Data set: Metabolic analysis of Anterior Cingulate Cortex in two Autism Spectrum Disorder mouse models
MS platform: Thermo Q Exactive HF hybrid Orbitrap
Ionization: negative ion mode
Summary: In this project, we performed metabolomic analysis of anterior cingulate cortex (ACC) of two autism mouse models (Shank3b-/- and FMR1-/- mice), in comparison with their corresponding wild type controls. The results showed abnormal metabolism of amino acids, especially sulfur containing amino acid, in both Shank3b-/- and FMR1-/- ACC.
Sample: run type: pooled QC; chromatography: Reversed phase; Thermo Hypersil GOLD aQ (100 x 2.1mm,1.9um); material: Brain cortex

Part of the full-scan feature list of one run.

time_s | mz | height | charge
65 | 394.9092 | 4.7e5 | -
65 | 195.9062 | 3.0e5 | -
65 | 316.8909 | 2.8e5 | 1
65 | 217.8544 | 2.6e5 | -
65 | 419.0253 | 1.9e5 | -
65 | 359.0040 | 1.9e5 | -
65 | 235.9061 | 1.9e5 | -
65 | 396.9046 | 1.7e5 | -
65 | 156.9451 | 1.5e5 | -
65 | 174.9345 | 1.5e5 | -
65 | 200.1742 | 1.4e5 | -
65 | 376.1007 | 1.3e5 | -
65 | 540.8397 | 1.2e5 | -
66 | 364.8762 | 1.4e6 | -
66 | 360.0017 | 1.1e6 | 1
66 | 362.8811 | 8.3e5 | -
66 | 365.8738 | 7.8e5 | 1
66 | 308.9789 | 5.6e5 | -
66 | 328.9433 | 4.8e5 | -
66 | 211.0018 | 4.5e5 | -
66 | 551.0313 | 4.5e5 | -
66 | 497.0668 | 4.2e5 | 1
66 | 325.0663 | 3.8e5 | 1
66 | 380.0162 | 3.7e5 | -
66 | 329.9409 | 3.0e5 | -
66 | 293.9433 | 2.8e5 | -
66 | 353.0054 | 2.6e5 | -
66 | 320.9790 | 2.4e5 | -
66 | 289.0685 | 2.2e5 | -
66 | 553.0270 | 2.2e5 | -
66 | 330.9385 | 2.0e5 | -
66 | 424.8981 | 1.9e5 | -
66 | 423.9005 | 1.9e5 | -
66 | 271.0578 | 1.8e5 | -
66 | 631.0584 | 1.8e5 | -
66 | 279.9376 | 1.5e5 | -
66 | 226.0362 | 1.5e5 | -
66 | 586.9368 | 1.5e5 | -
66 | 349.8631 | 1.5e5 | -
66 | 214.8601 | 1.1e5 | -
66 | 241.0836 | 1.1e5 | -
66 | 247.9376 | 8.3e5 | -
66 | 202.9501 | 7.3e5 | -
66 | 217.0166 | 5.4e5 | -
66 | 525.0202 | 5.3e5 | -
66 | 495.8854 | 3.7e5 | -
66 | 552.0302 | 3.4e5 | -
66 | 496.8831 | 3.0e5 | -
66 | 204.9455 | 2.9e5 | -
66 | 292.9456 | 2.7e5 | -
66 | 494.8878 | 2.6e5 | -
66 | 118.9273 | 2.6e5 | -
66 | 116.9495 | 2.6e5 | -
66 | 159.9581 | 2.3e5 | -
66 | 160.9394 | 2.1e5 | -
66 | 273.0024 | 2.1e5 | -
66 | 106.9289 | 2.1e5 | -
66 | 656.6586 | 2.0e5 | 2
66 | 250.9330 | 1.9e5 | -
66 | 107.9267 | 1.8e5 | -
66 | 132.9447 | 1.6e5 | -
66 | 235.9922 | 1.2e5 | -
66 | 567.0675 | 1.2e5 | -
66 | 162.9350 | 1.1e5 | -
67 | 134.8951 | 1.2e6 | -
67 | 249.9535 | 1.0e6 | -
67 | 184.9551 | 9.2e5 | -
67 | 290.9458 | 6.8e5 | -
67 | 213.8995 | 6.4e5 | -
67 | 344.9072 | 5.8e5 | -
67 | 439.9654 | 3.8e5 | -
67 | 579.0282 | 2.9e5 | -
67 | 100.9339 | 2.2e5 | -
67 | 169.9095 | 2.1e5 | -
67 | 116.9214 | 1.8e5 | -
67 | 135.8952 | 1.6e5 | -
68 | 161.0067 | 1.3e6 | -
68 | 332.0315 | 1.1e6 | -
68 | 423.9838 | 1.1e6 | -
68 | 289.9823 | 1.1e6 | -
68 | 261.0733 | 1.0e6 | -
68 | 196.8859 | 8.8e5 | -
68 | 271.9722 | 6.1e5 | -
68 | 247.0577 | 5.6e5 | -
68 | 272.0090 | 5.3e5 | -
68 | 306.9407 | 5.2e5 | -
68 | 174.0258 | 4.6e5 | -
68 | 248.9558 | 4.0e5 | -
68 | 291.9768 | 3.9e5 | -
68 | 218.0159 | 3.5e5 | -
68 | 229.0471 | 3.3e5 | -
68 | 311.0030 | 2.9e5 | -
68 | 336.0166 | 2.4e5 | -
68 | 328.9174 | 2.4e5 | -
68 | 243.0628 | 2.3e5 | -
68 | 282.2527 | 2.3e5 | -
68 | 338.0672 | 2.1e5 | -
68 | 304.0617 | 2.1e5 | -
68 | 318.0949 | 2.1e5 | -
68 | 521.9832 | 1.7e5 | -
69 | 293.9909 | 1.2e6 | -
69 | 344.9171 | 1.2e6 | -
69 | 407.0282 | 1.2e6 | -
69 | 328.9363 | 1.2e6 | -
69 | 152.9868 | 1.0e6 | -
69 | 330.0452 | 9.9e5 | -
69 | 434.0715 | 8.9e5 | -
69 | 269.9167 | 6.2e5 | -
69 | 447.9599 | 6.1e5 | -
69 | 473.0826 | 5.5e5 | -
69 | 207.0148 | 5.2e5 | -
69 | 345.9149 | 5.1e5 | -
69 | 180.9007 | 4.5e5 | -
69 | 179.8845 | 4.3e5 | -
69 | 154.9660 | 3.8e5 | -
69 | 210.9924 | 2.9e5 | -
69 | 213.9089 | 1.0e6 | -
69 | 300.9409 | 9.4e5 | -
69 | 175.0385 | 8.2e5 | -
69 | 456.0538 | 7.1e5 | -
69 | 358.9484 | 6.9e5 | -
69 | 285.9280 | 6.9e5 | -
69 | 241.0600 | 4.9e5 | -
69 | 199.0017 | 4.7e5 | -
69 | 360.9716 | 4.4e5 | -
69 | 212.9110 | 4.1e5 | -
69 | 191.0671 | 2.8e5 | -
70 | 413.9599 | 1.3e6 | -
70 | 286.9254 | 1.3e6 | -
70 | 315.9817 | 1.3e6 | -
70 | 357.9484 | 1.3e6 | -
70 | 337.0426 | 1.0e6 | -
70 | 158.9258 | 1.0e6 | -
70 | 326.9896 | 8.8e5 | -
70 | 112.0408 | 8.2e5 | -
70 | 387.0455 | 8.1e5 | -
70 | 348.9716 | 7.1e5 | -
70 | 256.0445 | 7.0e5 | -
70 | 407.9502 | 6.7e5 | -
70 | 378.0129 | 6.5e5 | -
70 | 196.0231 | 6.1e5 | -
70 | 336.0018 | 5.6e5 | -
70 | 140.9771 | 5.3e5 | -
70 | 455.9258 | 5.2e5 | -
70 | 469.8022 | 5.0e5 | -
70 | 363.9828 | 4.9e5 | -
70 | 364.9453 | 4.9e5 | -
70 | 304.9243 | 4.5e5 | -
70 | 303.0132 | 4.0e5 | -
70 | 296.8956 | 3.8e5 | -
70 | 258.0389 | 3.4e5 | -
70 | 193.0243 | 3.4e5 | -
70 | 262.9850 | 3.4e5 | -
70 | 335.0040 | 3.4e5 | -
70 | 241.0126 | 3.0e5 | -
70 | 247.9719 | 2.9e5 | -
70 | 368.0239 | 2.6e5 | -
71 | 267.9636 | 1.4e6 | -
71 | 230.0077 | 1.4e6 | -
71 | 300.0496 | 1.3e6 | -
71 | 334.8517 | 1.2e6 | -
71 | 395.9045 | 1.1e6 | -
71 | 333.0604 | 1.1e6 | -
71 | 275.9453 | 9.8e5 | -
71 | 309.0476 | 9.5e5 | -
71 | 214.0340 | 9.4e5 | -
71 | 228.0496 | 8.7e5 | -
71 | 345.0345 | 8.6e5 | -
71 | 359.0508 | 7.7e5 | -
71 | 295.0319 | 7.1e5 | -
71 | 303.0244 | 6.4e5 | -
71 | 394.9567 | 6.4e5 | -
71 | 277.0334 | 5.8e5 | -
71 | 617.1093 | 5.7e5 | -
71 | 273.0388 | 5.0e5 | -
71 | 447.0635 | 4.8e5 | -
71 | 463.0375 | 4.6e5 | -
71 | 250.0316 | 4.1e5 | -
71 | 338.0267 | 4.0e5 | -
71 | 171.0069 | 3.4e5 | -
71 | 302.2928 | 3.4e5 | -
71 | 164.9578 | 3.3e5 | -
71 | 147.0434 | 3.1e5 | -
71 | 260.0893 | 2.9e5 | -
71 | 110.9856 | 2.8e5 | -
71 | 205.0358 | 2.7e5 | -
72 | 317.0402 | 1.4e6 | -
72 | 124.0334 | 1.2e6 | -
72 | 477.8776 | 9.9e5 | -
72 | 289.9457 | 9.6e5 | -
72 | 331.0560 | 8.5e5 | -
72 | 341.9441 | 8.4e5 | -
72 | 357.9181 | 7.8e5 | -
72 | 613.1414 | 7.4e5 | -
72 | 405.0508 | 6.6e5 | -
72 | 156.9258 | 6.4e5 | -
72 | 337.0122 | 6.1e5 | -
72 | 319.9356 | 5.5e5 | -
72 | 422.9428 | 5.4e5 | -
72 | 413.0027 | 5.3e5 | -
